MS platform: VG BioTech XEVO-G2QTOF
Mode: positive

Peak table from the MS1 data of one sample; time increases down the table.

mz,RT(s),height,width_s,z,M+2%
354.406,723,4.4e2,2,-,-
504.309,723,4.0e2,1,-,-
485.362,723,3.9e2,2,-,-
351.192,723,4.6e2,2,-,-
925.622,723,7.3e2,2,-,-
529.379,723,5.6e2,1,-,-
617.450,723,4.2e2,1,-,-
245.116,723,1.1e3,5,-,-
200.128,723,4.6e2,1,-,-
793.546,724,8.4e2,1,-,-
926.634,724,3.9e2,1,-,-
441.334,724,4.5e2,1,-,-
882.603,724,3.8e2,0,-,-
525.237,724,3.7e2,1,1,-
749.525,725,5.4e2,1,1,-
354.410,725,4.8e2,1,-,-
881.584,725,5.3e2,1,-,-
925.629,725,5.2e2,1,1,-
617.433,725,6.8e2,1,-,-
130.158,725,6.4e2,6,-,-
793.541,725,4.5e2,1,1,29
837.553,726,3.8e2,3,-,-
153.138,726,6.4e2,5,-,-
171.148,726,5.0e2,1,-,-
881.581,726,4.5e2,1,-,-
969.659,726,3.7e2,1,-,-
225.168,726,3.9e2,6,-,-
124.088,726,4.3e2,2,-,-
349.174,727,4.2e2,1,-,-
925.616,727,4.5e2,1,1,-
367.192,727,4.1e2,3,1,-
427.378,728,7.2e2,3,-,-
525.214,728,4.3e2,1,-,-
349.179,728,4.2e2,1,-,-
146.980,728,6.0e2,9,-,-
242.281,729,3.9e2,1,-,-
226.181,729,3.7e2,2,-,-
354.410,729,4.9e2,6,-,-
427.372,729,5.8e2,1,-,-
236.142,729,3.9e2,1,-,-
354.406,730,4.9e2,2,-,-
349.181,730,5.2e2,1,-,-
351.191,731,5.0e2,2,-,-
365.178,731,3.7e2,2,-,-
289.139,731,6.6e2,1,-,-
236.959,731,4.6e2,1,-,-
153.140,731,4.7e2,2,-,-
525.236,732,6.8e2,1,-,-
465.339,732,6.7e2,3,-,-
124.088,732,4.9e2,1,-,-
367.188,733,3.8e2,1,-,-
254.154,733,3.9e2,2,-,-
234.966,733,4.2e2,2,-,-
234.963,734,4.3e2,3,-,-
349.178,734,3.9e2,2,-,-
184.133,734,4.6e2,2,-,-
351.197,734,4.2e2,1,-,-
226.181,735,3.9e2,2,-,-
354.412,735,5.4e2,2,-,-
289.144,735,5.1e2,1,-,-
236.965,735,4.6e2,1,-,-
335.203,735,4.7e2,1,-,-
153.140,736,5.0e2,3,-,-
153.138,736,6.3e2,2,-,-
171.150,736,5.0e2,2,-,-
207.159,736,4.0e2,1,-,-
112.087,736,4.2e2,5,-,-
234.961,737,4.7e2,3,-,-
365.163,737,4.3e2,1,-,-
153.140,737,6.7e2,3,-,-
289.143,737,6.6e2,3,-,-
254.155,738,4.4e2,2,-,-
182.189,738,3.9e2,1,-,-
349.179,738,6.3e2,3,-,-
335.199,738,4.8e2,0,-,-
143.128,738,3.9e2,1,-,-
367.189,739,4.1e2,2,-,-
365.174,739,4.6e2,1,-,-
130.159,739,6.2e2,5,-,-
289.143,739,5.8e2,1,-,-
236.963,739,4.8e2,2,-,-
236.967,739,5.5e2,1,-,-
349.178,739,4.9e2,2,-,-
200.128,740,4.7e2,4,-,-
234.963,740,5.4e2,6,-,-
245.115,740,1.0e3,9,-,-
354.409,740,4.8e2,2,1,-
245.117,740,9.5e2,1,-,-
171.150,740,5.1e2,2,-,-
335.194,740,4.4e2,2,-,-
124.088,741,4.5e2,3,-,-
184.133,741,3.8e2,2,-,-
525.224,741,6.7e2,3,1,-
335.199,742,5.1e2,2,-,-
289.137,742,5.3e2,1,-,-
104.106,743,6.3e2,1,-,-
226.179,743,4.6e2,2,-,-
525.227,743,8.6e2,6,-,-
289.146,743,5.2e2,1,-,-
526.222,743,3.8e2,0,-,-
289.142,744,5.5e2,1,-,-
143.126,744,4.5e2,4,-,-
200.128,744,4.6e2,1,-,-
135.080,744,4.0e2,4,-,-
289.142,745,7.1e2,1,1,-
367.186,745,4.1e2,4,-,-
254.153,745,4.0e2,3,-,-
236.963,746,6.0e2,3,-,-
124.086,746,5.1e2,4,-,-
207.159,746,3.7e2,1,-,-
153.137,746,5.1e2,1,-,-
184.132,746,3.8e2,2,-,-
225.167,746,4.2e2,1,-,-
289.140,747,5.8e2,2,1,-
559.094,747,5.4e2,1,-,-
200.129,747,3.8e2,1,-,-
536.168,747,6.2e2,3,-,-
289.144,747,5.9e2,2,-,-
146.982,748,5.7e2,3,-,-
351.191,748,4.6e2,2,-,-
349.180,748,4.0e2,2,-,-
569.364,748,4.0e2,2,1,-
124.087,749,5.5e2,4,-,-
171.146,749,4.7e2,3,-,-
367.191,749,3.7e2,3,-,-
559.094,750,7.4e2,1,-,-
354.411,750,6.1e2,1,-,-
558.097,750,7.0e2,2,-,-
536.155,750,3.9e2,1,-,-
143.125,750,4.2e2,1,-,-
365.169,750,4.2e2,1,1,-
351.196,750,4.8e2,1,-,-
184.131,750,4.0e2,1,-,-
335.199,751,4.3e2,1,-,-
349.183,751,5.0e2,2,1,-
234.960,751,4.9e2,1,-,-
525.222,751,7.2e2,1,-,-
171.149,751,5.4e2,10,-,-
289.142,751,6.6e2,5,-,-
559.102,752,4.6e2,2,1,-
349.177,752,4.3e2,0,-,-
236.962,753,6.2e2,2,-,-
130.157,753,5.5e2,2,-,-
254.153,753,3.7e2,1,-,-
245.115,753,1.1e3,11,1,-
525.230,753,7.3e2,1,-,-
351.183,753,3.7e2,1,-,-
335.196,753,4.3e2,1,-,-
354.411,753,4.9e2,3,-,-
225.168,753,4.2e2,1,-,-
207.158,753,3.7e2,1,-,-
236.963,754,5.7e2,1,-,-
536.164,754,3.8e2,2,-,-
234.964,754,6.8e2,5,-,-
130.159,754,7.3e2,5,-,-
525.223,755,7.6e2,1,-,-
351.193,755,4.3e2,6,-,-
254.154,755,5.0e2,1,-,-
240.162,755,4.2e2,2,-,-
525.240,755,5.7e2,1,-,-
557.088,755,4.0e2,1,-,-
226.180,756,4.8e2,3,-,-
153.138,756,1.1e3,4,-,-
289.145,756,5.3e2,1,1,-
225.168,756,6.5e2,5,-,-
143.124,756,3.8e2,2,-,-
367.185,756,3.8e2,1,-,-
254.153,756,5.0e2,4,-,-
234.959,757,4.1e2,1,-,-
240.157,757,3.7e2,1,-,-
124.086,757,4.8e2,1,-,-
236.144,757,4.2e2,3,-,-
289.142,757,6.6e2,6,-,-
525.228,758,7.6e2,2,-,-
112.087,758,8.7e2,8,-,-
234.963,758,6.1e2,1,-,-
525.224,758,4.1e2,1,-,-
104.107,758,9.1e2,6,-,-
335.197,759,3.8e2,3,-,-
184.133,759,6.5e2,4,-,-
236.967,759,3.8e2,1,-,-
226.180,760,3.7e2,4,-,-
349.180,760,4.5e2,4,-,-
351.193,760,4.0e2,1,-,-
245.115,761,9.7e2,3,-,-
234.966,761,5.5e2,1,-,-
225.169,761,4.1e2,2,-,-
234.962,761,6.3e2,3,-,-
254.155,762,3.9e2,1,-,-
158.116,762,3.7e2,1,-,-
335.200,762,3.8e2,1,-,-
171.149,762,4.7e2,5,-,-
158.116,763,4.4e2,2,-,-
289.141,763,6.0e2,3,-,-
349.176,764,4.1e2,3,-,-
289.140,764,6.1e2,2,-,-
920.714,764,3.8e2,1,-,-
124.086,765,7.8e2,3,-,-
104.106,765,6.2e2,2,-,-
351.194,765,4.4e2,1,-,-
